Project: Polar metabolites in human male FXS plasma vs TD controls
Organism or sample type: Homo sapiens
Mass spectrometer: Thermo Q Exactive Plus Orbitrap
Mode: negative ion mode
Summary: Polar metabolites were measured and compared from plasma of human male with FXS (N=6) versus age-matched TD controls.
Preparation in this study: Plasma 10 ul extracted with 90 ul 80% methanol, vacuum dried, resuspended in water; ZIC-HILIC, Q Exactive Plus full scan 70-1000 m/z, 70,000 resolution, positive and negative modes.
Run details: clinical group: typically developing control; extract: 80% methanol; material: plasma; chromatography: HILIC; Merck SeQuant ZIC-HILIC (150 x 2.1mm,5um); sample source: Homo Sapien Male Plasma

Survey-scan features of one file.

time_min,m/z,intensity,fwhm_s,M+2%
2.08,620.293,2.1e5,11,-
2.08,512.269,1.7e5,7,-
2.08,597.305,1.7e5,10,-
2.08,232.994,1.5e5,9,-
2.08,588.440,1.2e5,11,-
2.08,621.305,1.1e5,7,-
2.08,464.314,1.0e5,9,-
2.08,381.265,9.8e4,17,-
2.10,169.123,8.1e5,11,-
2.10,183.102,2.4e5,13,-
2.10,502.296,2.3e5,11,-
2.10,595.290,3.5e5,10,-
2.10,227.165,9.5e4,10,-
2.10,610.373,8.0e4,7,-
2.10,493.316,7.1e4,20,-
2.12,619.289,5.9e5,11,-
2.12,339.254,2.7e5,13,-
2.12,630.342,2.5e5,11,-
2.12,176.130,1.1e5,7,-
2.12,103.039,1.0e5,6,-
2.12,229.017,9.7e4,6,-
2.13,498.291,5.5e5,9,-
2.13,449.255,4.6e5,9,-
2.13,526.296,3.1e5,14,-
2.13,457.318,1.9e5,13,-
2.13,385.239,1.1e5,10,-
2.13,496.282,1.1e5,10,-
2.13,508.341,9.7e4,11,-
2.13,528.311,8.8e4,10,-
2.13,485.267,8.6e4,9,-
2.13,327.254,8.3e4,9,-
2.13,544.341,7.2e4,6,-
2.15,165.040,8.4e5,10,-
2.15,606.343,8.4e5,11,10
2.15,165.091,7.8e5,9,-
2.15,628.326,6.4e5,10,-
2.15,463.284,4.3e5,11,-
2.15,199.006,4.1e5,9,-
2.15,385.169,3.7e5,9,-
2.15,498.264,3.2e5,13,-
2.15,522.357,3.0e5,11,-
2.15,481.236,2.3e5,11,-
2.15,221.082,2.1e5,7,-
2.15,325.239,1.4e5,14,-
2.15,506.326,1.4e5,11,-
2.15,134.894,1.3e5,18,-
2.15,202.090,1.2e5,7,-
2.15,137.940,1.1e5,7,-
2.15,155.070,1.1e5,6,-
2.15,497.276,4.9e5,9,-
2.15,461.268,4.1e5,11,-
2.15,474.263,2.7e5,11,-
2.15,542.326,2.6e5,10,-
2.15,520.342,2.4e5,11,-
2.15,387.185,1.6e5,7,-
2.15,223.007,1.5e5,7,-
2.15,436.283,1.3e5,11,-
2.15,494.266,1.1e5,11,-
2.15,484.259,1.0e5,10,-
2.15,574.316,9.4e4,6,-
2.15,596.293,9.3e4,11,-
2.15,569.274,8.9e4,10,-
2.15,460.292,8.4e4,9,-
2.15,387.254,7.8e4,10,-
2.17,457.236,7.6e5,10,-
2.17,152.995,5.9e5,13,-
2.17,602.311,5.3e5,10,-
2.17,78.958,5.2e5,14,-
2.17,570.342,2.3e5,11,-
2.17,156.115,2.1e5,11,-
2.17,149.096,2.1e5,10,-
2.17,165.077,1.6e5,6,-
2.17,226.067,1.5e5,7,-
2.17,116.034,1.1e5,9,-
2.17,564.331,2.6e5,10,-
2.17,449.131,2.3e5,10,-
2.17,483.252,1.7e5,13,-
2.17,579.341,1.3e5,11,-
2.17,503.301,1.1e5,11,-
2.17,423.252,1.1e5,10,-
2.17,355.249,6.9e4,18,-
2.19,464.278,6.4e5,11,-
2.19,180.019,2.4e5,13,-
2.19,568.363,2.0e5,16,-
2.19,163.076,1.7e5,18,-
2.20,518.326,8.4e5,10,-
2.20,555.314,2.9e5,11,-
2.20,550.316,2.6e5,12,-
2.20,488.278,2.0e5,13,-
2.20,431.219,1.9e5,11,-
2.20,492.310,1.8e5,14,-
2.20,603.314,1.5e5,11,-
2.20,455.220,1.5e5,13,-
2.20,492.250,1.4e5,11,-
2.20,566.347,1.3e5,11,-
2.20,393.242,9.3e4,9,-
2.20,314.242,8.4e4,9,-
2.22,155.107,6.8e5,13,-
2.22,540.331,6.8e5,11,-
2.22,167.107,3.7e5,20,-
2.22,578.311,3.3e5,10,-
2.22,159.102,2.9e5,13,-
2.22,555.342,2.6e5,10,-
2.22,450.262,2.0e5,10,-
2.22,143.070,1.6e5,7,-
2.22,323.223,1.0e5,17,-
2.22,236.105,7.7e4,9,-
2.22,468.250,5.5e5,11,-
2.22,504.310,2.6e5,13,-
2.22,490.295,1.3e5,14,-
2.22,587.308,9.8e4,6,-
2.22,327.160,9.5e4,10,-
2.22,289.122,8.4e4,9,-
2.22,538.316,8.0e4,10,-
2.22,521.386,7.5e4,13,-
2.24,229.108,3.2e5,10,-
2.24,391.226,3.1e5,13,-
2.24,212.002,2.4e5,9,-
2.24,247.072,1.4e5,9,-
2.24,329.234,1.3e5,20,-
2.24,349.238,9.4e4,18,-
2.25,407.221,5.7e5,10,-
2.25,465.250,2.0e5,11,-
2.25,542.309,2.0e5,11,-
2.25,419.257,1.8e5,20,-
2.25,542.346,1.4e5,11,-
2.25,299.186,1.3e5,10,-
2.25,231.051,9.7e4,7,-
2.25,530.302,9.5e4,13,-
2.25,343.131,9.4e4,7,-
2.25,395.220,8.5e4,13,-
2.25,273.135,8.0e4,10,-
2.26,154.099,3.2e5,10,-
2.26,288.620,3.1e5,7,-
2.26,277.156,1.0e5,10,-
2.27,242.176,6.1e5,8,-
2.27,519.370,2.0e5,14,-
2.29,221.104,6.2e5,9,-
2.29,309.207,5.2e5,10,-
2.29,291.125,5.2e5,9,-
2.29,381.205,3.6e5,9,-
2.29,190.050,2.9e5,7,-
2.29,329.176,1.7e5,15,-
2.29,136.039,1.4e5,11,-
2.29,331.130,1.4e5,9,-
2.29,230.033,1.4e5,7,-
2.29,259.181,8.9e4,10,-
2.29,299.223,8.0e4,10,-
2.29,528.295,6.6e5,9,-
2.29,262.621,2.3e5,9,-
2.29,446.291,1.1e5,11,-
2.29,341.234,7.9e4,13,-
2.31,129.091,7.5e5,10,-
2.31,583.257,3.2e5,9,-
2.31,141.091,2.5e5,17,-
2.32,263.129,1.5e5,7,-
2.32,393.156,9.8e4,7,-
2.32,333.207,9.6e4,20,-
2.32,343.140,7.9e4,10,-
2.32,407.243,7.7e4,10,-
2.34,515.287,8.9e5,8,-
2.34,238.128,1.9e5,16,-
2.34,155.035,1.5e5,7,-
2.34,415.140,1.4e5,9,-
2.34,234.109,9.9e4,7,-
2.34,341.281,8.4e4,6,-
2.34,241.108,8.4e4,10,-
2.34,144.066,7.2e4,9,-
2.34,331.192,1.9e5,10,-
2.34,447.130,1.3e5,9,-
2.34,297.171,8.1e4,10,-
2.34,517.354,7.0e4,10,-
2.36,124.050,8.1e5,11,-
2.36,186.078,7.6e5,11,-
2.36,99.019,6.4e5,10,-
2.36,108.019,5.8e5,10,-
2.36,207.012,5.7e5,9,-
2.36,172.062,4.9e5,10,-
2.36,189.077,4.9e5,17,-
2.36,144.056,4.7e5,11,-
2.36,138.066,4.6e5,10,-
2.36,177.077,4.5e5,19,-
2.36,146.071,4.4e5,11,-
2.36,146.035,4.1e5,11,-
2.36,173.046,4.0e5,19,-
2.36,119.024,3.4e5,10,-
2.36,108.055,3.4e5,10,-
2.36,94.003,3.3e5,6,-
2.36,96.055,3.2e5,10,-
2.36,76.003,3.2e5,10,-
2.36,190.073,3.1e5,10,-
2.36,135.067,3.0e5,10,-
2.36,116.024,2.9e5,10,-
2.36,164.046,2.9e5,11,-
2.36,213.089,2.8e5,30,-
2.36,183.067,2.7e5,9,-
2.36,162.078,2.7e5,9,-
2.36,150.030,2.7e5,10,-
2.36,161.082,2.6e5,11,-
2.36,138.030,2.6e5,10,-
2.36,120.019,2.4e5,7,-
2.36,158.046,2.3e5,17,-
2.36,160.062,2.3e5,16,-
2.36,119.060,2.2e5,18,-
2.36,133.059,2.2e5,21,-
2.36,166.061,2.2e5,13,-
2.36,132.019,2.1e5,9,-
2.36,156.056,2.1e5,10,-
2.36,188.057,2.1e5,16,-
2.36,191.057,2.0e5,9,-
2.36,156.066,1.9e5,10,-
2.36,285.207,1.9e5,7,-
2.36,135.019,1.9e5,9,-
2.36,204.088,1.8e5,6,-
2.36,178.061,1.8e5,9,-
2.36,174.066,1.8e5,11,-
2.36,269.151,1.8e5,7,-
2.36,110.043,1.8e5,10,-
2.36,147.030,1.7e5,9,-
2.36,98.035,1.6e5,11,-
2.36,162.030,1.6e5,9,-
2.36,176.046,1.6e5,9,-
2.36,199.073,1.5e5,6,-
2.36,104.024,1.5e5,9,-
2.36,115.050,1.5e5,7,-
2.36,176.082,1.5e5,10,-
2.36,211.073,1.4e5,7,-
2.36,158.035,1.4e5,10,-
2.36,169.051,1.3e5,10,-
2.36,188.093,1.3e5,9,-
2.36,203.057,1.2e5,10,-
2.36,153.030,1.2e5,9,-
2.36,213.078,1.2e5,13,-
2.36,126.019,1.1e5,11,-
2.36,172.070,1.1e5,6,-
2.36,180.077,1.1e5,9,-
2.36,121.003,9.6e4,6,-
2.36,170.046,9.1e4,6,-
2.36,126.055,9.0e4,19,-
2.36,189.041,8.9e4,6,-
2.36,99.044,8.5e4,13,-
2.36,402.214,8.4e4,6,-
2.36,158.054,8.4e4,6,-
2.36,240.075,8.2e4,14,-
2.36,267.100,8.2e4,4,-
2.36,264.625,7.8e4,4,-
2.36,246.099,7.5e4,4,-
2.36,514.285,2.7e5,9,-
2.36,243.171,1.1e5,7,-
2.36,415.226,1.1e5,16,-
2.36,331.177,8.6e4,10,-
2.36,350.151,8.3e4,9,-
2.36,228.160,7.1e4,6,-
2.38,528.265,4.4e5,6,-
2.38,425.231,3.8e5,7,-
2.38,327.218,1.5e5,19,-
2.38,197.082,1.3e5,20,-
2.38,301.121,1.2e5,10,-
2.38,199.097,1.1e5,13,-
2.38,295.156,8.2e4,9,-
2.38,249.186,6.9e4,6,-
2.39,462.178,2.2e5,6,-
2.39,611.381,1.3e5,7,-
2.39,297.207,1.0e5,11,-
2.39,295.192,7.4e4,11,-
2.39,431.230,7.1e4,6,-
2.39,325.130,7.0e4,7,-
2.41,182.045,7.4e5,9,-
2.41,232.059,3.6e5,6,-
2.41,174.022,2.5e5,27,-
2.41,215.092,2.3e5,11,-
2.41,283.192,1.8e5,7,-
2.41,473.276,1.5e5,6,-
2.41,138.055,1.5e5,10,-
2.41,307.192,1.4e5,9,-
2.41,187.133,1.2e5,14,-
2.41,245.139,1.1e5,7,-
2.41,277.129,1.1e5,7,-
2.41,325.202,1.1e5,7,-
2.41,321.138,1.0e5,6,-
2.41,527.251,9.9e4,7,-
2.41,175.024,8.4e4,6,-
2.41,335.223,8.3e4,22,-
2.41,236.093,3.4e5,5,-
2.41,489.271,2.0e5,5,-
2.41,481.246,1.8e5,4,-
2.41,223.134,1.7e5,6,-
2.41,323.187,1.3e5,9,-
2.41,269.176,1.3e5,7,-
2.41,471.260,1.2e5,7,-
2.41,491.287,9.9e4,7,-
2.41,411.203,9.7e4,7,-
2.41,281.176,9.4e4,7,-
2.41,236.134,7.1e4,6,-
2.43,463.307,8.0e5,5,-
2.43,378.242,3.8e5,6,-
2.43,513.271,3.6e5,6,-
2.43,203.001,2.5e5,13,-
2.43,257.176,2.0e5,6,-
2.43,376.226,1.8e5,7,-
2.43,511.291,1.7e5,6,-
2.43,221.074,1.6e5,5,-
2.43,447.276,1.6e5,6,-
2.43,302.661,1.5e5,5,-
2.43,244.132,1.2e5,6,-
2.43,256.132,1.2e5,7,-
2.43,259.119,1.0e5,15,-
2.43,531.282,9.7e4,7,-
2.43,417.213,8.0e4,11,-
2.43,243.124,7.6e4,7,-
2.44,443.156,3.3e5,5,-
2.44,397.169,1.6e5,7,-
2.44,627.376,1.3e5,6,-
2.44,321.171,9.3e4,6,-
2.44,229.062,8.5e4,10,-
2.44,255.160,8.2e4,10,-
2.44,525.270,7.7e4,6,-
2.45,539.251,4.6e5,6,-
2.45,345.156,2.3e5,11,24
2.45,79.956,2.2e5,21,-
2.45,227.129,2.1e5,6,-
2.45,218.996,1.4e5,6,-
2.48,226.891,2.0e5,9,-
2.48,173.990,1.9e5,10,-
2.48,185.111,1.0e5,11,-
2.48,90.970,9.5e4,32,-
2.50,122.897,7.3e5,11,-
2.50,206.996,5.3e5,14,-
2.50,224.894,4.5e5,11,-
2.50,222.897,4.2e5,11,-
2.50,188.002,2.7e5,13,-
2.50,166.887,2.0e5,11,-
2.50,118.899,1.3e5,6,-
2.50,196.010,9.4e4,9,-
2.53,94.037,9.2e4,14,-
2.53,139.003,7.4e4,6,-
2.55,79.956,1.4e5,6,-
2.55,203.997,1.4e5,10,-
2.55,247.929,1.1e5,16,-
2.55,249.926,9.9e4,19,-
2.57,134.006,2.0e5,16,-
2.57,171.011,1.7e5,14,-
2.57,211.061,6.9e4,10,-
2.60,225.089,3.3e5,11,-
2.60,228.089,2.9e5,5,-
2.60,89.013,2.7e5,22,-
2.60,169.051,2.2e5,19,-
2.60,241.084,1.9e5,4,-
2.60,203.057,1.8e5,13,-
2.60,230.104,1.8e5,10,-
2.60,148.062,1.7e5,23,-
2.60,170.046,1.5e5,9,-
2.60,232.084,1.4e5,4,-
2.60,115.029,1.2e5,11,-
2.60,172.070,1.2e5,9,-
2.60,141.066,1.2e5,19,-
2.60,162.041,1.1e5,14,-
2.60,278.116,1.0e5,7,-
2.60,121.003,1.0e5,30,-
2.60,151.062,1.0e5,19,-
2.60,212.057,1.0e5,10,-
2.60,215.056,9.7e4,20,-
2.60,218.068,9.6e4,24,-
2.60,178.072,9.6e4,13,-
2.60,137.071,9.4e4,27,-
2.60,246.099,9.3e4,6,-
2.60,117.045,9.1e4,9,-
2.60,187.097,8.9e4,24,-
2.60,158.054,8.8e4,16,-
2.60,231.088,8.8e4,10,-
2.60,106.048,8.0e4,10,-
2.60,268.095,7.4e4,4,-
2.60,258.100,7.2e4,6,-
2.60,130.014,7.0e4,6,-
2.62,151.039,1.9e5,29,-
2.62,140.034,1.1e5,21,-
2.62,162.985,9.4e4,7,-
2.62,96.044,8.3e4,37,-
2.65,94.992,1.3e5,40,-
2.65,266.018,1.1e5,14,-
2.65,107.049,1.1e5,19,-
2.65,149.994,6.9e4,10,-
2.67,169.097,3.7e5,176,-
2.67,201.089,9.0e4,11,-
2.67,220.101,8.5e4,11,-
2.67,233.067,7.0e4,24,-
2.69,131.070,3.0e5,29,-
2.69,117.045,7.2e4,6,-
2.69,153.066,7.1e4,13,-
2.69,84.027,7.0e4,17,-
2.72,74.989,7.6e5,14,-
2.72,93.018,1.6e5,17,-
2.72,165.055,1.5e5,23,-
2.72,136.014,9.5e4,6,-
2.72,241.120,7.6e4,47,-
2.72,175.025,7.1e4,6,-
2.72,181.991,6.9e4,6,-
2.74,179.057,4.8e5,9,-
2.74,93.000,2.9e5,17,-
2.74,173.986,1.7e5,9,-
